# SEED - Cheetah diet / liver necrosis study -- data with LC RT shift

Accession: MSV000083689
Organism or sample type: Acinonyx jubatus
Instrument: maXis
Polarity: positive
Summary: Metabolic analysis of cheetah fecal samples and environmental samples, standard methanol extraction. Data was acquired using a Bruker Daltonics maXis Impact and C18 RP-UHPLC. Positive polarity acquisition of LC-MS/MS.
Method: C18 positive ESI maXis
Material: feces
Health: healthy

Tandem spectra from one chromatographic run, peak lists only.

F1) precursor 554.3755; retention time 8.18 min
299.1948:5 515.3044:3 554.3713:100

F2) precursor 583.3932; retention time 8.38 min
583.3198:5 583.3922:100

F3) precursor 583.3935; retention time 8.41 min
337.2743:5 389.2549:3 447.2964:2 583.3939:100

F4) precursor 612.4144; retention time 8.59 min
612.4158:100 612.9141:60

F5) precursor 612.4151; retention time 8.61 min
285.0151:2 612.4156:100

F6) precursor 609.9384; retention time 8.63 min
117.0918:100 563.3754:85

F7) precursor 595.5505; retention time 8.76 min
75.0273:3 97.1018:3 109.0995:3 113.0787:5 117.0749:3 118.0732:3 131.0889:4 147.0841:3 325.2606:7 326.2572:3 577.5440:20 578.5416:15 579.5483:3 595.5491:100

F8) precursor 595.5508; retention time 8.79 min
135.1197:9 265.2576:6 309.3322:5 310.3076:7 577.5406:34 578.5397:15 595.5478:100

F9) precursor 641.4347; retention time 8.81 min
121.0149:10 137.0104:2 153.0028:4 155.0220:2 171.0156:4 389.2525:2 391.3080:7 641.4344:100

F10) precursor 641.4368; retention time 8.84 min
121.0138:5 137.0099:3 171.0154:6 283.2797:2 284.8207:2 373.2942:3 391.3022:4 641.4346:100

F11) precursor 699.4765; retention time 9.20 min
699.4785:100 699.8562:4

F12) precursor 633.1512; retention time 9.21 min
90.9772:1 167.0592:2 223.0635:5 224.0644:1 225.0576:3 268.9995:2 281.0525:2 283.0597:1 285.0105:5 287.0041:2 297.0867:2 299.0608:4 300.0643:2 301.0626:4 355.0688:6 356.0682:5 357.0697:7 358.0712:2 359.0380:1 373.0906:2 431.0860:2 633.1521:100

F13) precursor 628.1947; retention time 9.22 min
149.0444:14 153.0031:11 207.0321:10 223.0628:61 224.0643:17 225.0438:22 266.9998:22 281.0500:19 282.0487:12 285.0121:42 286.0115:20 299.0658:46 300.0681:16 341.0189:13 355.0704:100 356.0727:47 357.0662:18 359.0277:28 360.0288:7 371.1031:17 429.0836:9 625.0309:8

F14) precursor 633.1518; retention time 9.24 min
223.0645:4 225.0588:2 226.0447:2 227.0423:4 281.0626:2 282.0480:4 285.0056:3 287.0029:3 355.0707:7 356.0721:4 357.0712:6 361.0276:3 372.1043:4 633.1517:100

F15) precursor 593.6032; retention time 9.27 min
309.3250:17 310.3119:100 311.3162:23 327.3402:14 593.5953:6

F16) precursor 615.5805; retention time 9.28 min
267.9412:5 615.5804:100

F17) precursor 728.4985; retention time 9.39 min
184.8911:5 190.9029:6 728.4973:100

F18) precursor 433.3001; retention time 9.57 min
164.9860:36 179.0014:100 180.0011:20 180.9823:33 182.9971:9 194.9960:54 195.9984:10 196.9780:10 197.0124:45 198.9906:36 210.9921:16 213.0078:55 214.0077:9 214.9875:18 229.0016:68 230.0035:15 231.0148:11 247.0093:16 249.0779:13 267.0876:17 283.0843:13 433.3051:9

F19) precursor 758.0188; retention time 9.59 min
284.8120:7 615.5762:8 758.0206:100

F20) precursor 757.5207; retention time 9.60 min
80.9471:3 184.0770:4 284.8170:5 757.5186:100

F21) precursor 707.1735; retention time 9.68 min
184.8890:3 223.0611:2 239.1035:2 299.0666:4 343.0190:3 355.0667:5 356.0737:5 357.0701:6 358.0757:3 371.0952:3 373.0934:3 431.0877:4 707.1712:100

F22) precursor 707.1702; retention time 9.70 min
73.0462:2 223.0598:4 224.0634:4 225.0445:4 282.0484:2 284.8139:2 285.0102:2 286.0085:3 299.0638:4 300.0661:3 355.0697:5 356.0723:5 357.0720:6 358.0699:3 359.0351:2 360.0326:2 361.0277:4 372.1013:2 373.1003:3 430.0951:2 431.0806:2 707.1689:100

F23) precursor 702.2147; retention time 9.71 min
223.0645:46 225.0492:8 266.9981:22 267.9969:8 281.0532:21 285.0114:16 299.0637:34 300.0641:14 301.0615:8 341.0218:15 342.0193:9 355.0706:100 356.0717:30 357.0687:20 359.0289:41 360.0267:17 361.0269:8 371.1008:38 373.0919:9 429.0923:23 430.0899:19 431.0845:9

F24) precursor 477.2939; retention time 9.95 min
91.0555:6 121.0140:8 137.0080:5 147.1166:22 177.0093:8 251.0468:4 253.0430:100 254.0484:19 271.0540:6 307.1020:4 309.1064:51 310.1080:14 365.1673:44 366.1692:12

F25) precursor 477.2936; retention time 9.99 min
80.9515:7 137.0065:6 147.1165:7 153.0026:7 155.0222:5 251.0472:7 253.0430:100 254.0444:14 271.0523:12 307.1076:13 309.1058:40 310.1057:18 363.1780:7 365.1690:23

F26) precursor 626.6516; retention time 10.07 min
289.9434:4 333.9588:4 393.9733:4 415.9733:6 478.9969:6 541.0107:16 542.0126:6 559.0204:5 622.0263:6 623.0317:100 624.0342:74 625.0354:7

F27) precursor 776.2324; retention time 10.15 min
167.0554:10 223.0630:28 224.0645:8 225.0458:9 266.9973:9 281.0518:19 285.0106:22 286.0108:7 297.0838:14 299.0618:45 341.0195:20 342.0229:7 355.0710:100 356.0710:27 357.0694:22 359.0275:32 360.0311:9 371.1016:37 372.1050:10 373.0948:11 429.0904:28 430.0915:12

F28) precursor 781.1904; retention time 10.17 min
223.0652:7 224.0667:5 281.0535:4 282.0587:3 285.0050:3 286.0061:4 299.0620:5 300.0642:7 301.0609:5 341.0144:3 355.0692:17 356.0703:14 357.0715:10 358.0646:6 360.0308:4 361.0248:6 372.1014:5 373.0988:5 429.0843:4 430.0873:3 431.0849:3 781.1895:100

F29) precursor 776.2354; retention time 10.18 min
73.0477:8 149.0471:10 167.0551:9 223.0648:35 224.0617:10 225.0458:10 267.0010:11 281.0493:19 285.0111:23 297.0807:11 299.0622:40 300.0639:12 341.0181:19 355.0699:100 356.0714:56 357.0699:16 359.0291:30 371.1016:46 372.0983:12 429.0905:26 430.0884:12 445.1251:10

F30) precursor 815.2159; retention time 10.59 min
73.0487:17 147.0669:9 149.0466:21 167.0571:19 207.0350:10 221.0846:26 225.0434:27 239.0937:25 266.9987:13 281.0495:30 285.0117:23 299.0620:51 300.0612:14 301.0615:9 341.0211:11 355.0711:100 356.0696:43 357.0653:24 359.0281:18 415.0395:22 416.0355:7 429.0846:13

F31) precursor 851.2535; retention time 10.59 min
149.0446:7 223.0642:20 225.0417:7 267.0003:8 281.0506:14 285.0112:16 297.0811:8 299.0630:26 341.0190:13 355.0701:100 356.0715:31 357.0686:23 358.0705:5 359.0286:24 360.0317:9 361.0253:5 371.1009:35 372.1023:10 373.0969:8 429.0874:21 430.0914:7 445.1216:10

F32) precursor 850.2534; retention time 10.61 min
223.0634:29 225.0469:7 267.0005:8 281.0522:18 285.0091:13 297.0803:8 299.0633:32 300.0631:13 341.0209:10 342.0204:7 355.0708:100 356.0703:40 357.0638:17 359.0313:26 360.0310:7 361.0232:7 371.1027:36 372.1047:13 373.0935:11 429.0861:18 430.0928:8 445.1173:7

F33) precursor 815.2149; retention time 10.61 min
147.0651:8 149.0454:15 167.0552:13 221.0854:19 225.0413:16 239.0966:29 240.0954:9 267.0011:10 281.0536:20 282.0512:9 283.0502:9 285.0113:20 299.0615:41 300.0620:8 301.0647:8 341.0206:12 355.0693:100 356.0728:19 357.0754:10 359.0291:18 360.0313:9 415.0356:19

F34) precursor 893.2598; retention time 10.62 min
167.0575:9 175.1348:7 221.0857:13 223.0641:10 225.0452:6 239.0911:9 281.0507:11 285.0100:8 297.0854:9 299.0617:23 341.0178:6 355.0714:100 356.0709:19 357.0667:19 359.0249:17 371.1023:15 372.1026:7 373.0809:7 415.0391:7 429.0899:19 430.0920:7 445.1173:7

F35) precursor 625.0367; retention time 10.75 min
477.9905:5 540.0067:13 558.0182:4 622.0295:100 623.0325:18

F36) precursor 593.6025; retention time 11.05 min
117.9629:5 309.3226:8 310.3123:100 311.3143:15 327.3364:15 433.2939:9 591.5443:4 593.5950:4

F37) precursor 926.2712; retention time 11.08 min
167.0571:8 223.0641:18 266.9989:8 281.0520:11 285.0097:13 297.0833:8 299.0620:28 341.0186:13 355.0693:100 356.0706:31 357.0692:19 359.0287:30 360.0334:10 361.0249:7 371.1027:42 372.0993:15 373.0985:8 429.0890:32 430.0895:13 431.0865:8 445.1202:12 923.0061:7

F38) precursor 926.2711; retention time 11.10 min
73.0480:8 223.0629:19 225.0418:8 281.0538:11 285.0142:11 297.0833:9 299.0643:32 341.0197:14 355.0706:100 356.0707:29 357.0683:24 359.0287:36 360.0286:7 371.1018:41 372.1057:20 373.0955:11 429.0872:33 430.0888:18 431.0895:9 445.1187:9 446.1223:7 923.0059:10

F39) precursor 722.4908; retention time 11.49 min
439.2039:6 495.2661:43 496.2679:10 551.3290:51 552.3316:19 607.3918:35 608.3963:22 663.4546:27 664.4637:12 685.4362:100 686.4363:36

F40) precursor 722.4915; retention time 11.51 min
439.2043:6 495.2670:28 496.2693:11 551.3297:29 552.3327:15 607.3921:22 608.3922:8 609.4032:6 663.4553:21 664.4523:8 685.4357:100 686.4430:19

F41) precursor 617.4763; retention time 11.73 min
125.9914:8 245.9357:8 287.9460:10 289.9466:10 291.9386:8 331.9537:16 351.9618:11 353.9535:11 373.9624:10 393.9744:25 413.9764:17 415.9754:21 455.9881:18 457.9834:11 475.9924:32 477.9897:52 540.0061:100 558.0211:40 559.5197:92 560.5221:32 561.5225:9 615.5850:8

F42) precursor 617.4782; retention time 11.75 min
115.9649:7 289.9455:5 311.9437:4 331.9535:10 349.9589:4 351.9642:5 371.9738:5 393.9708:22 413.9776:19 415.9691:8 455.9886:15 457.9854:7 475.9927:20 477.9934:33 540.0060:100 558.0159:23 559.5170:70 560.5195:29 615.5822:20
